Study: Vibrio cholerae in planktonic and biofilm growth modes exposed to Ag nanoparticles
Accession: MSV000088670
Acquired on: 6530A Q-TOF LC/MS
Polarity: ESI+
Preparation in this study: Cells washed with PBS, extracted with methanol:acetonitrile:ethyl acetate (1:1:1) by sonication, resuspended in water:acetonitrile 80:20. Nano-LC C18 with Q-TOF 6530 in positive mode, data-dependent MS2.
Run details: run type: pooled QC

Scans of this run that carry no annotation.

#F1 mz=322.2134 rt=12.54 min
m/z 62.062, h 10
m/z 81.065, h 42
m/z 84.077, h 5
m/z 102.090, h 100
m/z 123.119, h 48
m/z 145.045, h 10
m/z 146.120, h 16
m/z 246.133, h 26
m/z 260.149, h 38
m/z 302.190, h 5

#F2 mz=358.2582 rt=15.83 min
m/z 62.058, h 16
m/z 102.089, h 100
m/z 123.115, h 31
m/z 127.976, h 8
m/z 128.108, h 7
m/z 268.193, h 4
m/z 358.259, h 7

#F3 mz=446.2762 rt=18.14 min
m/z 70.070, h 8
m/z 83.047, h 25
m/z 83.087, h 8
m/z 88.075, h 64
m/z 97.105, h 11
m/z 99.078, h 22
m/z 108.088, h 14
m/z 135.076, h 7
m/z 146.120, h 10
m/z 166.156, h 7
m/z 171.100, h 9
m/z 185.165, h 10
m/z 192.106, h 7
m/z 195.150, h 5
m/z 212.165, h 18
m/z 215.130, h 100
m/z 240.153, h 19
m/z 258.167, h 39

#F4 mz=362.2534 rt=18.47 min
m/z 107.087, h 10
m/z 109.098, h 14
m/z 111.080, h 12
m/z 119.068, h 22
m/z 123.094, h 16
m/z 124.116, h 14
m/z 139.148, h 13
m/z 163.153, h 5
m/z 166.122, h 14
m/z 180.173, h 29
m/z 188.966, h 5
m/z 208.170, h 36
m/z 226.182, h 100
m/z 293.079, h 7
m/z 341.810, h 5
m/z 346.106, h 9

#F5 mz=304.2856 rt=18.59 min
m/z 55.056, h 27
m/z 74.055, h 18
m/z 106.087, h 17
m/z 106.121, h 22
m/z 109.100, h 22
m/z 118.084, h 41
m/z 135.118, h 10
m/z 285.232, h 4
m/z 286.277, h 100
m/z 287.352, h 6
m/z 304.286, h 79

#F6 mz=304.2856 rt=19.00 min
m/z 57.065, h 9
m/z 69.074, h 4
m/z 72.046, h 18
m/z 83.080, h 12
m/z 88.075, h 52
m/z 100.074, h 27
m/z 106.085, h 38
m/z 268.261, h 62
m/z 286.275, h 94
m/z 304.288, h 100

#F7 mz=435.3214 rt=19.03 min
m/z 70.074, h 8
m/z 109.093, h 7
m/z 111.077, h 14
m/z 135.122, h 3
m/z 147.102, h 5
m/z 165.114, h 3
m/z 166.121, h 9
m/z 199.135, h 5
m/z 227.180, h 16
m/z 328.263, h 3
m/z 355.264, h 4
m/z 356.257, h 5
m/z 358.935, h 3
m/z 373.274, h 10
m/z 374.264, h 10
m/z 435.325, h 100

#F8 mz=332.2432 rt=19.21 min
m/z 55.051, h 8
m/z 57.068, h 3
m/z 83.081, h 16
m/z 88.075, h 100
m/z 89.058, h 7
m/z 93.072, h 12
m/z 106.083, h 64
m/z 173.139, h 2
m/z 181.149, h 10
m/z 212.169, h 7
m/z 268.254, h 2
m/z 271.186, h 51
m/z 296.215, h 5
m/z 314.220, h 6
m/z 314.276, h 11
m/z 332.244, h 5

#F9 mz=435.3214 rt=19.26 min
m/z 109.028, h 6
m/z 265.169, h 5
m/z 300.260, h 7
m/z 356.247, h 9
m/z 373.266, h 10
m/z 374.293, h 6
m/z 435.319, h 100

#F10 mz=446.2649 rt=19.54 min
m/z 72.041, h 11
m/z 88.073, h 20
m/z 117.064, h 17
m/z 125.092, h 15
m/z 139.071, h 5
m/z 171.101, h 25
m/z 184.131, h 17
m/z 187.086, h 37
m/z 188.090, h 21
m/z 196.125, h 4
m/z 201.121, h 13
m/z 215.127, h 38
m/z 226.143, h 22
m/z 240.160, h 7
m/z 240.187, h 6
m/z 258.171, h 100
m/z 272.186, h 5

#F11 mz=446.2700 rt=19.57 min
m/z 69.069, h 16
m/z 97.100, h 4
m/z 184.041, h 14
m/z 201.106, h 13
m/z 215.120, h 14
m/z 258.168, h 100
m/z 286.166, h 5

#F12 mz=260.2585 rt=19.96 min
m/z 56.048, h 4
m/z 57.068, h 18
m/z 69.070, h 28
m/z 72.050, h 8
m/z 74.058, h 25
m/z 83.088, h 12
m/z 97.094, h 10
m/z 242.251, h 100

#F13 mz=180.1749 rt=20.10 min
m/z 67.054, h 13
m/z 72.092, h 8
m/z 77.034, h 6
m/z 81.066, h 5
m/z 82.063, h 20
m/z 83.091, h 6
m/z 95.083, h 19
m/z 96.077, h 11
m/z 110.092, h 21
m/z 122.104, h 14
m/z 180.172, h 100

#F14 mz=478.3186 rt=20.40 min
m/z 119.074, h 11
m/z 149.014, h 13
m/z 181.157, h 11
m/z 202.153, h 9
m/z 316.212, h 5
m/z 344.231, h 5
m/z 432.305, h 35
m/z 442.294, h 42
m/z 460.309, h 100
m/z 461.300, h 6

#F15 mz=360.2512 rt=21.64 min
m/z 107.093, h 5
m/z 116.036, h 4
m/z 117.066, h 100
m/z 131.079, h 4
m/z 149.054, h 10
m/z 153.133, h 7
m/z 173.915, h 4
m/z 174.106, h 3
m/z 175.061, h 9
m/z 181.154, h 10
m/z 199.892, h 3
m/z 208.181, h 13
m/z 209.162, h 4
m/z 270.195, h 6
m/z 270.279, h 3

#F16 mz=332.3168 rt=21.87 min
m/z 69.068, h 16
m/z 74.056, h 43
m/z 88.074, h 31
m/z 106.083, h 22
m/z 119.083, h 5
m/z 139.031, h 40
m/z 195.172, h 11
m/z 314.303, h 94
m/z 332.313, h 100

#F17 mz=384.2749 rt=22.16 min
m/z 55.055, h 15
m/z 56.049, h 5
m/z 69.076, h 4
m/z 91.052, h 3
m/z 93.068, h 9
m/z 97.065, h 4
m/z 107.080, h 3
m/z 109.098, h 3
m/z 111.074, h 8
m/z 123.117, h 3
m/z 136.118, h 8
m/z 137.092, h 11
m/z 154.123, h 100
m/z 166.156, h 3
m/z 168.136, h 9
m/z 168.172, h 12
m/z 171.123, h 6
m/z 172.132, h 81
m/z 172.876, h 10
m/z 214.146, h 5
m/z 217.050, h 3

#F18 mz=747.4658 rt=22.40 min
m/z 55.056, h 2
m/z 76.038, h 22
m/z 97.093, h 4
m/z 99.054, h 2
m/z 116.068, h 12
m/z 134.073, h 3
m/z 135.070, h 4
m/z 163.153, h 4
m/z 171.111, h 5
m/z 181.157, h 12
m/z 197.113, h 8
m/z 197.232, h 3
m/z 215.130, h 100
m/z 229.139, h 4
m/z 258.159, h 3
m/z 268.140, h 4
m/z 286.166, h 36
m/z 367.218, h 4
m/z 385.232, h 6
m/z 456.257, h 9

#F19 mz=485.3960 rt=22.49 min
m/z 55.018, h 10
m/z 67.050, h 27
m/z 71.051, h 4
m/z 81.065, h 7
m/z 95.084, h 39
m/z 97.094, h 7
m/z 109.099, h 65
m/z 113.128, h 3
m/z 119.072, h 7
m/z 124.103, h 9
m/z 125.088, h 4
m/z 135.111, h 8
m/z 139.113, h 18
m/z 149.126, h 6
m/z 152.143, h 4
m/z 155.105, h 10
m/z 194.186, h 25
m/z 208.171, h 3
m/z 211.198, h 3
m/z 212.197, h 6
m/z 222.188, h 100
m/z 228.188, h 6
m/z 240.201, h 13

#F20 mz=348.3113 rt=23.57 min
m/z 55.051, h 7
m/z 69.072, h 6
m/z 74.061, h 8
m/z 81.065, h 11
m/z 85.100, h 37
m/z 122.075, h 7
m/z 123.074, h 14
m/z 152.052, h 9
m/z 238.259, h 7
m/z 249.181, h 6
m/z 282.294, h 5
m/z 300.289, h 34
m/z 300.358, h 7
m/z 303.243, h 11
m/z 348.314, h 100

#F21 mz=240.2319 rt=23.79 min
m/z 57.068, h 13
m/z 58.066, h 75
m/z 85.098, h 100
m/z 93.068, h 31
m/z 109.102, h 56

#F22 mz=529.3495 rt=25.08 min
m/z 55.020, h 8
m/z 97.097, h 5
m/z 105.072, h 5
m/z 116.071, h 7
m/z 135.082, h 9
m/z 152.110, h 8
m/z 161.134, h 10
m/z 197.119, h 8
m/z 197.148, h 15
m/z 208.168, h 38
m/z 215.128, h 100
m/z 252.195, h 7
m/z 268.153, h 14
m/z 270.210, h 24
m/z 271.193, h 20
m/z 286.169, h 57
m/z 341.238, h 12

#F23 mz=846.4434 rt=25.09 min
m/z 69.032, h 12
m/z 73.025, h 4
m/z 85.026, h 3
m/z 91.049, h 5
m/z 103.054, h 4
m/z 107.084, h 9
m/z 119.085, h 100
m/z 133.067, h 3
m/z 135.080, h 44
m/z 147.064, h 3
m/z 234.062, h 2

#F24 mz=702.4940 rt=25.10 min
m/z 57.069, h 8
m/z 62.059, h 3
m/z 88.072, h 18
m/z 106.084, h 21
m/z 165.125, h 4
m/z 288.239, h 2
m/z 288.292, h 100
m/z 289.003, h 2

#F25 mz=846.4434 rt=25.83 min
m/z 57.030, h 3
m/z 61.031, h 7
m/z 69.033, h 11
m/z 85.027, h 4
m/z 87.046, h 3
m/z 107.086, h 5
m/z 111.043, h 4
m/z 119.085, h 100
m/z 120.083, h 3
m/z 129.054, h 13
m/z 133.064, h 10
m/z 135.078, h 22
m/z 159.083, h 9
m/z 225.092, h 2
m/z 251.143, h 5

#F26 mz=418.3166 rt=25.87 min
m/z 71.038, h 8
m/z 87.045, h 26
m/z 88.074, h 21
m/z 99.044, h 100
m/z 100.051, h 19
m/z 115.038, h 26
m/z 115.073, h 14
m/z 135.078, h 6
m/z 135.120, h 9
m/z 159.061, h 52
m/z 256.263, h 9
m/z 260.253, h 17
m/z 375.063, h 4

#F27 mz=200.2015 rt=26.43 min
m/z 55.050, h 10
m/z 57.031, h 11
m/z 57.069, h 21
m/z 74.061, h 12
m/z 88.072, h 30
m/z 102.095, h 25
m/z 116.106, h 18
m/z 117.931, h 14
m/z 200.202, h 100

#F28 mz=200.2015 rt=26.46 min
m/z 55.013, h 4
m/z 55.058, h 2
m/z 57.071, h 12
m/z 74.056, h 8
m/z 85.097, h 2
m/z 88.073, h 18
m/z 102.092, h 35
m/z 200.199, h 100

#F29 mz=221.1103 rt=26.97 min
m/z 67.055, h 3
m/z 73.047, h 30
m/z 77.034, h 2
m/z 96.087, h 3
m/z 105.069, h 3
m/z 121.062, h 5
m/z 145.070, h 3
m/z 146.069, h 6
m/z 161.096, h 100

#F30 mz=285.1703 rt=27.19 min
m/z 57.073, h 6
m/z 121.011, h 100
m/z 203.101, h 8
m/z 203.170, h 5
m/z 209.034, h 14

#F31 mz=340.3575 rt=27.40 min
m/z 71.096, h 5
m/z 81.072, h 6
m/z 88.071, h 27
m/z 95.084, h 15
m/z 102.083, h 5
m/z 117.012, h 7
m/z 284.292, h 7
m/z 340.356, h 100

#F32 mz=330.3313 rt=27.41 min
m/z 56.047, h 12
m/z 57.068, h 28
m/z 70.064, h 27
m/z 84.115, h 14
m/z 85.084, h 32
m/z 88.073, h 99
m/z 90.088, h 35
m/z 93.065, h 60
m/z 100.073, h 100
m/z 102.089, h 28
m/z 106.082, h 52
m/z 116.068, h 34
m/z 155.106, h 18
m/z 294.279, h 25
m/z 311.083, h 21
m/z 312.355, h 16

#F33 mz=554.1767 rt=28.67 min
m/z 73.047, h 78
m/z 118.997, h 3
m/z 147.059, h 2
m/z 207.031, h 100
m/z 223.065, h 36
m/z 250.972, h 6
m/z 265.021, h 7
m/z 266.999, h 97
m/z 281.049, h 56
m/z 341.015, h 5
m/z 355.070, h 38
m/z 356.067, h 2

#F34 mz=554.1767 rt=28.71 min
m/z 73.047, h 100
m/z 147.063, h 20
m/z 191.004, h 2
m/z 207.032, h 84
m/z 223.063, h 32
m/z 248.990, h 4
m/z 250.968, h 3
m/z 265.019, h 8
m/z 266.998, h 63
m/z 281.052, h 58
m/z 339.036, h 4
m/z 341.008, h 7
m/z 355.072, h 22

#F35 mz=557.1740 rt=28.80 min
m/z 73.045, h 100
m/z 74.050, h 16
m/z 148.064, h 3
m/z 192.011, h 4
m/z 207.033, h 29
m/z 208.038, h 8
m/z 209.031, h 15
m/z 210.036, h 12
m/z 223.061, h 8
m/z 224.063, h 10
m/z 225.059, h 11
m/z 226.061, h 5
m/z 248.979, h 8
m/z 267.002, h 10
m/z 267.993, h 9
m/z 268.994, h 31
m/z 269.753, h 3
m/z 269.991, h 15
m/z 282.051, h 23
m/z 283.056, h 6
m/z 283.306, h 5
m/z 284.052, h 6
m/z 341.034, h 6
m/z 343.137, h 4
m/z 356.069, h 16
m/z 356.225, h 14
m/z 357.065, h 7
m/z 358.067, h 3

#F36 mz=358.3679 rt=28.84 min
m/z 57.072, h 13
m/z 67.059, h 4
m/z 69.071, h 7
m/z 70.069, h 7
m/z 88.071, h 6
m/z 89.074, h 4
m/z 102.093, h 5
m/z 314.346, h 20
m/z 340.363, h 10
m/z 358.370, h 100

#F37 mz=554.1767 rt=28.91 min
m/z 73.046, h 77
m/z 85.099, h 5
m/z 147.071, h 9
m/z 162.964, h 3
m/z 191.001, h 4
m/z 207.031, h 89
m/z 208.031, h 3
m/z 223.061, h 24
m/z 225.038, h 3
m/z 248.983, h 5
m/z 250.963, h 2
m/z 255.171, h 6
m/z 266.999, h 87
m/z 267.985, h 2
m/z 281.053, h 100
m/z 281.950, h 3
m/z 282.154, h 3
m/z 288.061, h 2
m/z 339.033, h 2
m/z 341.017, h 8
m/z 355.015, h 3
m/z 355.071, h 30

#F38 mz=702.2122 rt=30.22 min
m/z 73.047, h 100
m/z 149.043, h 17
m/z 207.029, h 38
m/z 223.057, h 33
m/z 265.020, h 3
m/z 267.000, h 41
m/z 267.256, h 8
m/z 267.704, h 7
m/z 281.049, h 36
m/z 341.023, h 32
m/z 341.089, h 5
m/z 342.363, h 3
m/z 355.066, h 17

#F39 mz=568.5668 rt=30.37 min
m/z 57.066, h 24
m/z 70.061, h 31
m/z 83.086, h 6
m/z 88.078, h 25
m/z 102.087, h 22
m/z 255.227, h 18
m/z 256.254, h 5
m/z 283.253, h 32
m/z 284.299, h 50
m/z 285.313, h 15
m/z 287.707, h 10
m/z 311.291, h 100
m/z 312.326, h 70
m/z 330.324, h 7
m/z 568.563, h 44
